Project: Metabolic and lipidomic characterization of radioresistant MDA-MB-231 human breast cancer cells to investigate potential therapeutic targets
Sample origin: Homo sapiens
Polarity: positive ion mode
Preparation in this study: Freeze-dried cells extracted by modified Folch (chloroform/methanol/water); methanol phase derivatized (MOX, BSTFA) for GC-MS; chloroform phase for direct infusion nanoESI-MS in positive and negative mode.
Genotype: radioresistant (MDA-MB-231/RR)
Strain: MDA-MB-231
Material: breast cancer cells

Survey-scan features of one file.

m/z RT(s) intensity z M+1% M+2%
484.6 1 2.4e4 - - -
702.0 1 2.1e4 - - -
632.8 1 2.0e4 - - -
746.3 1 2.2e4 - - -
607.5 1 2.5e4 - - -
742.4 1 2.0e4 - - -
1068.9 1 2.0e4 - - -
821.6 1 3.2e4 - - -
919.6 1 2.3e4 - - -
676.4 1 2.0e4 - - -
562.7 2 2.2e4 - - -
827.2 2 2.0e4 - - -
537.0 2 2.5e4 - - -
983.3 2 2.2e4 - - -
824.1 2 2.2e4 - - -
719.4 2 2.1e4 - - -
586.3 2 3.2e4 - - -
1034.3 2 3.1e4 - - -
720.7 2 2.9e4 - - -
591.9 2 2.8e4 - - -
590.7 2 2.5e4 - - -
671.2 2 2.4e4 - - -
983.7 2 2.1e4 - - -
836.3 2 2.0e4 - - -
532.2 2 3.8e4 - - -
806.4 2 3.4e4 1 52 -
814.6 2 3.2e4 - - -
791.2 2 3.1e4 - - -
834.0 2 2.7e4 - - -
813.4 2 2.4e4 - - -
792.5 2 2.2e4 - - -
793.8 2 2.1e4 - - -
894.7 2 2.0e4 - - -
606.6 2 2.0e4 - - -
606.1 2 2.5e4 - - -
790.8 2 2.4e4 - - -
745.4 2 2.2e4 - - -
522.8 2 2.1e4 - - -
1008.8 2 3.0e4 - - -
1037.5 2 2.5e4 - - -
688.4 2 2.3e4 - - -
508.2 2 2.1e4 - - -
628.3 2 2.0e4 - - -
895.0 2 3.0e4 - - -
1033.7 2 2.6e4 - - -
897.8 2 2.5e4 - - -
639.7 2 2.4e4 - - -
747.3 2 2.3e4 - - -
1034.0 2 2.2e4 - - -
634.8 2 2.1e4 - - -
578.3 2 4.0e4 - - -
613.3 2 2.5e4 - - -
533.1 2 2.5e4 - - -
830.6 2 2.3e4 - - -
631.0 2 2.2e4 - - -
592.1 2 2.0e4 - - -
808.8 3 3.3e4 1 76 -
768.7 3 2.7e4 - - -
829.1 3 2.6e4 1 55 -
563.8 3 2.1e4 - - -
575.9 3 3.0e4 - - -
805.2 3 2.9e4 - - -
773.8 3 2.7e4 - - -
1033.3 3 2.4e4 - - -
641.7 3 2.0e4 - - -
625.8 3 2.6e4 - - -
598.2 3 2.3e4 - - -
780.5 3 2.0e4 - - -
618.5 3 2.0e4 - - -
846.2 3 2.0e4 - - -
590.4 3 2.0e4 - - -
806.7 3 2.0e4 - - -
578.3 3 3.9e4 - - -
775.6 3 2.5e4 - - -
617.0 3 2.4e4 - - -
1043.7 3 2.2e4 - - -
600.6 3 2.0e4 - - -
908.6 3 2.0e4 - - -
508.7 3 3.7e4 - - -
734.6 3 3.3e4 - - -
768.4 3 2.8e4 1 62 -
824.4 3 2.7e4 - - -
772.5 3 2.3e4 - - -
840.8 3 2.1e4 - - -
1032.7 3 2.0e4 - - -
782.6 3 3.3e4 - - -
816.4 3 3.1e4 - - -
823.0 3 2.8e4 - - -
686.1 3 2.7e4 - - -
784.2 3 2.6e4 - - -
564.0 3 2.5e4 - - -
537.2 3 2.5e4 - - -
808.2 3 2.3e4 - - -
763.7 3 2.3e4 - - -
592.7 3 3.7e4 - - -
833.0 3 2.7e4 - - -
1039.4 3 2.6e4 1 81 -
811.6 3 2.5e4 - - -
822.1 3 2.4e4 - - -
1168.8 3 2.2e4 1 78 -
